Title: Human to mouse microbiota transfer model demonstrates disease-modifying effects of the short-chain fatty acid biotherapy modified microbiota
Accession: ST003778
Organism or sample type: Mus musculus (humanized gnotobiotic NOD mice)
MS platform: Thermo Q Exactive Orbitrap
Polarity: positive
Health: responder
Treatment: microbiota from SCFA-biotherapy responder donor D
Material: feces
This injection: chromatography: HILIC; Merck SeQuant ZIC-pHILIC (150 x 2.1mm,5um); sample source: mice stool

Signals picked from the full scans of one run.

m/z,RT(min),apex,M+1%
326.1446,10.58,2.3e6,-
475.1930,10.58,1.6e6,-
450.2359,10.58,1.5e6,-
209.0924,10.58,1.4e6,-
220.0828,10.58,1.3e6,-
248.0510,10.60,4.2e6,-
242.0427,10.60,2.8e6,-
399.2084,10.60,1.7e6,-
92.1103,10.60,1.7e6,-
354.2068,10.60,1.6e6,-
325.1136,10.60,1.5e6,-
203.1395,10.60,1.4e6,-
369.1292,10.60,1.3e6,-
221.1136,10.61,3.9e6,-
114.0550,10.61,3.5e6,-
367.1692,10.61,3.0e6,-
206.0662,10.61,2.8e6,-
199.0805,10.61,1.8e6,-
203.0559,10.61,1.6e6,-
250.0325,10.61,1.5e6,-
437.2400,10.61,1.5e6,-
401.1673,10.61,1.4e6,-
255.1179,10.63,4.8e6,-
256.1292,10.63,3.6e6,-
370.1612,10.63,3.5e6,-
322.1409,10.63,2.3e6,-
550.1751,10.63,1.4e6,-
207.0947,10.63,1.3e6,-
310.1278,10.63,1.3e6,-
291.1339,10.63,1.3e6,-
449.2323,10.64,4.9e6,-
204.1130,10.64,4.5e6,-
156.0770,10.64,4.0e6,-
314.1598,10.64,2.9e6,-
243.1344,10.64,2.6e6,-
142.0502,10.64,2.5e6,-
204.0075,10.64,2.3e6,-
226.0459,10.64,1.8e6,-
355.2234,10.66,2.2e6,-
123.0554,10.66,2.2e6,-
359.1578,10.66,2.0e6,-
556.1672,10.66,1.8e6,-
218.1134,10.66,1.5e6,-
172.0609,10.66,1.3e6,-
364.1715,10.66,1.2e6,-
164.0710,10.66,1.1e6,-
304.1389,10.66,1.1e6,-
232.1185,10.67,5.6e6,-
213.0774,10.67,4.5e6,-
268.1177,10.67,3.4e6,-
175.1083,10.67,2.1e6,-
796.3089,10.67,2.0e6,45
233.1007,10.67,1.6e6,-
332.1336,10.67,1.4e6,-
348.1771,10.67,1.3e6,-
170.0928,10.67,1.2e6,-
246.1452,10.69,2.0e6,-
194.1031,10.69,1.7e6,-
192.0662,10.69,1.4e6,-
330.1675,10.69,1.3e6,-
146.0815,10.70,5.4e6,-
204.0549,10.70,5.0e6,-
211.1180,10.70,1.6e6,-
129.0548,10.70,1.5e6,-
382.1624,10.70,1.3e6,-
250.0936,10.70,1.2e6,-
352.1866,10.70,1.2e6,-
164.0921,10.72,5.1e6,-
433.1223,10.72,3.2e6,-
255.0974,10.72,2.3e6,-
494.1503,10.72,2.2e6,-
354.1667,10.72,2.1e6,-
365.1555,10.72,2.0e6,-
266.1136,10.72,1.6e6,-
315.1185,10.72,1.4e6,-
223.0934,10.72,1.2e6,-
127.0392,10.72,1.1e6,-
196.0613,10.73,2.5e6,-
144.0811,10.73,1.4e6,-
189.0874,10.75,5.8e6,-
186.1131,10.75,3.5e6,-
298.1486,10.75,2.2e6,-
300.1440,10.76,2.6e6,-
376.1721,10.76,2.0e6,-
383.1818,10.76,1.6e6,-
207.0662,10.76,1.2e6,-
333.1333,10.78,2.8e6,-
378.1763,10.78,2.2e6,-
211.0698,10.78,2.0e6,-
233.1131,10.78,1.4e6,-
258.0973,10.79,5.0e6,-
329.1334,10.79,3.7e6,-
222.0770,10.79,3.0e6,-
341.1466,10.79,2.3e6,-
581.1629,10.79,2.0e6,-
341.1830,10.79,1.9e6,-
291.0853,10.79,1.7e6,-
165.0762,10.79,1.7e6,-
181.0591,10.79,1.5e6,-
396.1771,10.79,1.4e6,-
